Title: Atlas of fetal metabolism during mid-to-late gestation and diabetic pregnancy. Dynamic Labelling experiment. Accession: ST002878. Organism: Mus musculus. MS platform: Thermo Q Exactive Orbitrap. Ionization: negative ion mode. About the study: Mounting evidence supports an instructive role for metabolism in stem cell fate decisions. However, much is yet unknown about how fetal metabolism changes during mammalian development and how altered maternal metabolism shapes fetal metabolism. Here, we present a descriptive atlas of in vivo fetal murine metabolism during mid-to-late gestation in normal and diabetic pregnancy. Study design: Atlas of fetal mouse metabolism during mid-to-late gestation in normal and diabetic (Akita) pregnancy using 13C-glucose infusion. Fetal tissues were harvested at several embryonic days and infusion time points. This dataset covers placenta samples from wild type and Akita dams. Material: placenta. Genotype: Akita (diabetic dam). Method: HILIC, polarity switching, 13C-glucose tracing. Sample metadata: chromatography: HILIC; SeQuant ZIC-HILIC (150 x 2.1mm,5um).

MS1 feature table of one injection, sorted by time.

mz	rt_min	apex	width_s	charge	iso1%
325.155	1.18	6.5e3	24	-	-
660.768	1.18	5.7e3	34	-	-
85.003	1.18	5.5e3	37	-	-
368.882	1.23	6.7e3	27	-	-
163.075	1.23	6.5e3	37	-	-
327.984	1.23	6.4e3	30	-	-
526.817	1.23	5.7e3	27	-	-
156.954	1.23	5.5e3	34	-	-
131.035	1.29	1.4e4	34	-	-
399.861	1.29	7.2e3	23	-	-
155.945	1.29	6.7e3	44	-	-
162.030	1.29	5.6e3	23	-	-
221.935	1.29	5.6e3	23	-	-
183.066	1.29	5.5e3	17	-	-
155.081	1.29	5.4e3	20	-	-
142.086	1.29	5.3e3	47	-	-
232.923	1.34	1.3e4	71	-	-
319.898	1.34	6.8e3	37	-	-
133.922	1.34	6.1e3	64	-	-
298.913	1.40	1.2e4	71	-	-
369.887	1.40	7.2e3	40	-	-
109.984	1.40	7.1e3	47	-	-
341.178	1.40	6.7e3	51	-	-
291.124	1.56	1.6e5	9	-	-
817.500	1.56	1.5e5	13	-	-
136.050	1.56	5.4e4	69	-	-
473.281	1.56	4.7e4	13	-	-
122.034	1.56	3.1e4	10	-	-
258.920	1.56	2.9e4	43	-	-
248.079	1.62	2.0e5	13	-	-
339.227	1.62	2.0e5	18	-	-
299.258	1.62	2.0e5	13	-	-
772.525	1.62	1.4e5	13	1	68
241.180	1.62	1.3e5	9	-	-
249.148	1.62	7.6e4	21	-	-
147.066	1.62	2.5e4	16	-	-
213.148	1.67	1.2e5	18	-	-
750.541	1.67	1.2e5	15	-	-
774.540	1.67	1.1e5	15	-	-
742.536	1.67	9.5e4	15	-	-
207.138	1.67	4.2e4	16	-	-
253.144	1.72	1.9e5	15	-	-
572.480	1.72	1.6e5	12	-	-
536.502	1.72	1.5e5	12	-	-
512.267	1.72	1.1e5	12	-	-
169.122	1.72	9.9e4	18	-	-
852.572	1.72	6.9e4	20	-	-
199.133	1.72	6.8e4	20	-	-
246.056	1.72	5.0e4	40	-	-
698.555	1.77	1.7e5	12	1	48
816.536	1.77	1.5e5	17	1	55
890.552	1.77	1.5e5	12	-	-
233.153	1.77	1.4e5	15	-	-
200.128	1.77	1.4e5	9	-	-
892.567	1.77	1.3e5	14	1	48
323.232	1.77	1.1e5	14	-	-
220.146	1.77	8.9e4	20	-	-
826.558	1.77	8.8e4	17	-	-
854.588	1.77	8.7e4	14	-	-
134.893	1.77	7.3e4	30	-	-
93.619	1.77	7.2e4	14	-	-
235.169	1.77	7.1e4	21	-	-
173.117	1.77	6.8e4	20	-	-
221.153	1.77	6.0e4	27	-	-
145.050	1.77	5.8e4	40	-	-
250.144	1.77	5.8e4	27	-	-
150.888	1.77	5.3e4	27	-	-
226.180	1.81	1.7e5	14	-	-
211.133	1.81	1.6e5	14	-	-
156.101	1.81	1.6e5	21	-	-
210.149	1.81	1.3e5	11	-	-
141.091	1.81	9.1e4	17	-	-
208.133	1.81	7.0e4	17	-	-
333.206	1.81	6.9e4	27	-	-
139.111	1.81	6.1e4	11	-	-
90.952	1.81	5.6e4	11	-	-
153.090	1.81	5.2e4	14	-	-
828.572	1.81	4.4e4	14	-	-
894.583	1.86	1.9e5	20	1	51
171.101	1.86	1.6e5	30	-	-
127.075	1.86	7.5e4	30	-	-
84.841	1.86	5.5e4	12	-	-
145.086	1.86	5.2e4	18	-	-
169.086	1.86	4.8e4	40	-	-
155.070	1.91	9.8e4	24	-	-
365.232	1.91	7.7e4	9	-	-
183.101	1.91	7.7e4	24	-	-
196.133	1.91	5.7e4	18	-	-
199.096	1.91	5.1e4	15	-	-
215.091	1.91	5.0e4	18	-	-
149.059	1.96	1.3e5	12	-	-
157.085	1.96	1.1e5	27	-	-
99.044	1.96	1.1e5	15	-	-
381.203	1.96	7.8e4	13	-	-
113.059	1.96	5.9e4	30	-	-
171.121	1.96	4.7e4	24	-	-
160.096	1.96	4.4e4	12	-	-
139.075	1.96	3.2e4	22	-	-
141.922	1.96	3.0e4	88	-	-
136.039	2.01	1.6e5	18	-	-
